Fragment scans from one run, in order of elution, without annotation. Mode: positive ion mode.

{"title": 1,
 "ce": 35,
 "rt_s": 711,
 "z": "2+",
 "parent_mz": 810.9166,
 "ms2": [[666.100, 135], [680.061, 552], [680.924, 46], [722.653, 135], [727.994, 50], [736.572, 999], [737.447, 79], [787.901, 112], [788.615, 89], [792.737, 31], [793.610, 82], [994.442, 40], [1065.533, 78], [1066.523, 31], [1164.520, 160], [1165.552, 94], [1221.555, 69], [1222.618, 42]]}

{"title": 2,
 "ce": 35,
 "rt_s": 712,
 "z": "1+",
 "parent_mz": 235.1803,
 "ms2": [[86.088, 999]]}

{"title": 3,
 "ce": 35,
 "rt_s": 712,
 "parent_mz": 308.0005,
 "ms2": [[174.966, 99], [180.096, 31], [202.047, 293], [208.089, 71], [209.149, 94], [238.030, 34], [244.071, 914], [245.076, 140], [265.964, 524], [280.019, 999]]}

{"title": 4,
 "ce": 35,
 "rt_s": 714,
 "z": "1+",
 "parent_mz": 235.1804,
 "ms2": [[86.073, 999]]}

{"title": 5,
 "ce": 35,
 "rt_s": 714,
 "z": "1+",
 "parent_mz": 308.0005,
 "ms2": [[175.002, 84], [180.201, 35], [201.976, 286], [208.096, 75], [209.100, 109], [237.926, 33], [244.055, 899], [245.117, 115], [265.939, 518], [280.018, 999]]}

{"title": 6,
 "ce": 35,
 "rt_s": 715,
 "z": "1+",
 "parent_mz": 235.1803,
 "ms2": [[86.084, 999]]}

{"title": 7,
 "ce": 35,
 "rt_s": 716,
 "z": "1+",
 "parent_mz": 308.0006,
 "ms2": [[174.990, 87], [180.168, 34], [202.002, 293], [208.081, 71], [209.095, 96], [237.962, 31], [244.048, 906], [245.137, 119], [265.942, 501], [280.041, 999]]}

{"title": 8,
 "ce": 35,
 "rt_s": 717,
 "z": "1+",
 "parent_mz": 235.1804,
 "ms2": [[86.071, 999]]}

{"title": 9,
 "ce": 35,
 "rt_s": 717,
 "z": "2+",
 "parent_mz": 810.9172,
 "ms2": [[308.245, 31], [665.828, 74], [666.501, 74], [679.860, 340], [680.501, 231], [722.626, 153], [727.701, 54], [736.567, 999], [737.440, 94], [787.878, 127], [788.505, 101], [793.180, 70], [794.089, 39], [801.693, 41], [994.447, 41], [1065.475, 81], [1066.468, 34], [1164.500, 188], [1165.573, 107], [1221.540, 76], [1222.574, 43]]}

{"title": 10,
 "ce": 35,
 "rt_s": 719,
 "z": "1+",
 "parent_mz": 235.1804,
 "ms2": [[86.089, 999]]}

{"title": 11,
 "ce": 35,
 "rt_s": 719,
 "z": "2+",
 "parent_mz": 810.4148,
 "ms2": [[308.256, 36], [665.829, 124], [666.521, 99], [679.804, 470], [680.469, 379], [722.626, 233], [727.723, 76], [736.386, 999], [736.991, 683], [787.872, 166], [788.644, 150], [793.174, 121], [794.043, 49], [801.712, 56], [994.492, 57], [1065.443, 126], [1066.497, 59], [1164.553, 266], [1165.586, 143], [1221.513, 104], [1222.547, 84]]}

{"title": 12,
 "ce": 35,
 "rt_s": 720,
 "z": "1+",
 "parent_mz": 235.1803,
 "ms2": [[86.074, 999]]}

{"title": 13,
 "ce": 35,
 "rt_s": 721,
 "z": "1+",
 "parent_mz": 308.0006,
 "ms2": [[174.998, 86], [180.177, 31], [201.974, 300], [208.111, 75], [209.070, 92], [238.055, 31], [244.071, 887], [245.149, 126], [265.931, 542], [280.020, 999]]}

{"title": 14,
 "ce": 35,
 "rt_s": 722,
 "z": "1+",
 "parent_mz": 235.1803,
 "ms2": [[86.081, 999]]}

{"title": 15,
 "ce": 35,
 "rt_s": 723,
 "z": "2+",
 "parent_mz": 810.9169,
 "ms2": [[308.297, 46], [439.195, 33], [665.889, 173], [666.500, 110], [679.855, 556], [680.482, 408], [722.403, 159], [723.020, 133], [727.700, 70], [736.369, 999], [737.013, 774], [787.926, 216], [788.607, 139], [793.177, 143], [794.142, 41], [801.596, 59], [994.482, 72], [995.500, 36], [1065.465, 127], [1066.466, 72], [1164.544, 284], [1165.552, 150], [1166.564, 39], [1221.536, 107], [1222.629, 75]]}

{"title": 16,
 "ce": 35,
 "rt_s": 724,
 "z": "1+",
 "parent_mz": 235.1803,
 "ms2": [[86.080, 999]]}

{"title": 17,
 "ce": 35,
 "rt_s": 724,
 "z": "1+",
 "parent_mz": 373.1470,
 "ms2": [[193.172, 109], [203.049, 318], [211.069, 465], [253.113, 38], [305.163, 55], [325.236, 178], [327.167, 80], [337.031, 38], [355.210, 999]]}

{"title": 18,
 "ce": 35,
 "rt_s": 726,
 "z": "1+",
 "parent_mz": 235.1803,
 "ms2": [[86.067, 999]]}

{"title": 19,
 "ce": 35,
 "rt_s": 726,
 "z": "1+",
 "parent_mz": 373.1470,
 "ms2": [[147.167, 35], [185.024, 32], [193.151, 138], [201.134, 39], [203.128, 316], [211.159, 584], [253.105, 52], [305.249, 66], [325.122, 274], [327.260, 75], [336.968, 32], [343.358, 42], [355.256, 999], [356.123, 35]]}

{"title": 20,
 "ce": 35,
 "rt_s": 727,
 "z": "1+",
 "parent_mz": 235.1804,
 "ms2": [[86.098, 999]]}

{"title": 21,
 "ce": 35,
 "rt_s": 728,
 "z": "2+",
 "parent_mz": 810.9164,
 "ms2": [[666.074, 172], [679.862, 344], [680.478, 205], [722.371, 84], [723.112, 74], [727.766, 61], [736.565, 999], [737.467, 91], [788.158, 168], [793.579, 87], [801.759, 35], [994.427, 42], [1065.445, 63], [1066.449, 44], [1164.561, 186], [1165.592, 96], [1221.554, 69], [1222.636, 44]]}

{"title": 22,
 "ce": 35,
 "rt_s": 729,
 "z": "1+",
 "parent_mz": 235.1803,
 "ms2": [[86.080, 999]]}

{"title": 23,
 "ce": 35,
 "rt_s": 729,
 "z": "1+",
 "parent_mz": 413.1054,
 "ms2": [[185.112, 138], [189.040, 38], [203.104, 266], [207.117, 61], [215.103, 139], [233.110, 787], [251.046, 252], [351.181, 123], [369.190, 135], [377.146, 37], [395.214, 999]]}

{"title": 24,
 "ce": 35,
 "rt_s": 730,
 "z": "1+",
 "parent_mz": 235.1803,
 "ms2": [[86.092, 999]]}

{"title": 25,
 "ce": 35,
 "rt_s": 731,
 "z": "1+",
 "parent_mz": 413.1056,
 "ms2": [[185.163, 111], [189.007, 37], [203.114, 259], [207.124, 76], [214.975, 122], [233.055, 831], [251.047, 230], [301.236, 34], [351.140, 108], [367.088, 31], [369.208, 156], [377.057, 38], [395.100, 999]]}

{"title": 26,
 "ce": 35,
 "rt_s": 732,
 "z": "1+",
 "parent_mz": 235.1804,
 "ms2": [[86.103, 999]]}

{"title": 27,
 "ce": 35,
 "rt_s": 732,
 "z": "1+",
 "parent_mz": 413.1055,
 "ms2": [[185.014, 102], [203.144, 251], [207.109, 56], [215.158, 125], [233.103, 697], [251.065, 209], [351.112, 71], [369.197, 124], [395.091, 999]]}

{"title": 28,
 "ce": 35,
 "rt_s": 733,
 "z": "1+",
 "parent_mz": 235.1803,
 "ms2": [[86.083, 999]]}

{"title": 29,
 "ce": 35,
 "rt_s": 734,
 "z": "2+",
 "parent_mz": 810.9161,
 "ms2": [[666.032, 153], [680.035, 487], [680.967, 67], [722.639, 128], [727.665, 45], [736.584, 999], [737.397, 110], [788.109, 188], [793.549, 70], [801.736, 30], [994.506, 33], [1065.532, 79], [1164.464, 181], [1165.537, 98], [1221.553, 88], [1222.582, 38]]}

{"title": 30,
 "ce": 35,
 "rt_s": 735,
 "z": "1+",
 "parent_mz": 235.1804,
 "ms2": [[86.073, 999]]}

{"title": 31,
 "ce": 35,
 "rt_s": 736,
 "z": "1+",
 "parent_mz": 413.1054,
 "ms2": [[185.128, 92], [203.044, 207], [207.176, 31], [215.027, 91], [233.074, 673], [251.117, 122], [301.203, 37], [351.077, 52], [369.189, 113], [395.123, 999]]}

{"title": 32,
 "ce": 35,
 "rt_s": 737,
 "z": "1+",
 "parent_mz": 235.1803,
 "ms2": [[86.082, 999]]}

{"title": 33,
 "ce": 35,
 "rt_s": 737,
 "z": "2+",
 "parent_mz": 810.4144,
 "ms2": [[665.839, 90], [666.551, 71], [679.830, 327], [680.489, 237], [722.575, 148], [727.746, 59], [736.590, 999], [737.457, 80], [788.219, 208], [793.514, 73], [994.406, 43], [1065.444, 88], [1164.522, 164], [1165.556, 120], [1221.551, 67], [1222.609, 35]]}

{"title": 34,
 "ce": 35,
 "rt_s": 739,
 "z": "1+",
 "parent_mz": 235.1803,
 "ms2": [[86.074, 999]]}

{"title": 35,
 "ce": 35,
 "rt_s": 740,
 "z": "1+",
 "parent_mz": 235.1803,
 "ms2": [[86.101, 999]]}

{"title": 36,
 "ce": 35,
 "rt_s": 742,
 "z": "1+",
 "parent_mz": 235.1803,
 "ms2": [[86.070, 999]]}

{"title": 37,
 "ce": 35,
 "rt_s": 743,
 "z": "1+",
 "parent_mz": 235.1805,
 "ms2": [[86.093, 999]]}

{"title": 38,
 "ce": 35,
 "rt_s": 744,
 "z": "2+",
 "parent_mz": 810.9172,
 "ms2": [[308.244, 37], [456.233, 35], [538.239, 31], [666.086, 211], [680.045, 822], [680.992, 56], [722.433, 150], [723.060, 104], [727.649, 84], [736.369, 999], [736.983, 701], [787.865, 194], [788.530, 162], [793.340, 124], [794.108, 31], [801.655, 60], [994.452, 66], [1065.476, 136], [1066.535, 60], [1164.517, 292], [1165.546, 166], [1221.538, 120], [1222.616, 65]]}

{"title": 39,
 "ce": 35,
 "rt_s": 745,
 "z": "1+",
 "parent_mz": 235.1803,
 "ms2": [[86.090, 999]]}

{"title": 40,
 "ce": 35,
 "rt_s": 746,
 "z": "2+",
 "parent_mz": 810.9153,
 "ms2": [[665.867, 99], [666.487, 70], [679.834, 300], [680.453, 296], [722.636, 146], [736.592, 999], [737.465, 74], [788.151, 172], [793.208, 88], [994.463, 38], [1065.453, 73], [1066.454, 40], [1164.555, 170], [1165.562, 103], [1221.554, 72], [1222.588, 45]]}

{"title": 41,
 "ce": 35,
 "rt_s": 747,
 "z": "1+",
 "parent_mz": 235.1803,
 "ms2": [[86.081, 999]]}

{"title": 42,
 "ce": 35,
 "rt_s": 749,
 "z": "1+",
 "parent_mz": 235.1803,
 "ms2": [[86.077, 999]]}

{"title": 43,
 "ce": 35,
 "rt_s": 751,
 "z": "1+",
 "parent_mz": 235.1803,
 "ms2": [[86.109, 999]]}

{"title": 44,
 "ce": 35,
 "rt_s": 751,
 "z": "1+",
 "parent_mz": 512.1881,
 "ms2": [[156.129, 58], [286.171, 90], [314.209, 99], [332.164, 999], [350.148, 739], [494.144, 78]]}

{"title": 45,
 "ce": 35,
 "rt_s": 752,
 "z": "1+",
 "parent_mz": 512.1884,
 "ms2": [[156.082, 58], [286.185, 104], [314.196, 105], [332.166, 999], [350.118, 797], [494.118, 71]]}

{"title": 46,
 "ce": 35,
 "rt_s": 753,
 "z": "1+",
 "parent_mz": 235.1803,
 "ms2": [[86.099, 999]]}

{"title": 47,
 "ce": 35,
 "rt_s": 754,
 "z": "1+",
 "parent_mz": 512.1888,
 "ms2": [[156.140, 61], [286.151, 105], [314.109, 107], [332.111, 999], [350.119, 793], [494.169, 77]]}

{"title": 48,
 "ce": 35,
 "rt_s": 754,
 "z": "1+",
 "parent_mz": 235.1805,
 "ms2": [[86.077, 999]]}

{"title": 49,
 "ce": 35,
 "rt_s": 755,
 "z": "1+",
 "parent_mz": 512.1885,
 "ms2": [[156.070, 62], [286.149, 103], [314.075, 103], [332.187, 999], [350.107, 785], [494.218, 81]]}

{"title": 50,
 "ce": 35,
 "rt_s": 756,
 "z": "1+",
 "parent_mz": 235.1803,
 "ms2": [[86.091, 999]]}

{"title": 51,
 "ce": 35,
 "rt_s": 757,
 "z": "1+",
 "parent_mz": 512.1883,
 "ms2": [[156.093, 63], [286.122, 106], [314.100, 99], [332.137, 999], [350.153, 830], [494.160, 76]]}

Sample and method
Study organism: Eucommia ulmoides
Instrument: LTQ-FT (Thermo Fisher Scientific)
This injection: tissue: leaf; organism: Eucommia ulmoides; isolate: KDRI2022_SE33_EU0001
Study: Eucommia ulmoides leaf metabolite analysis
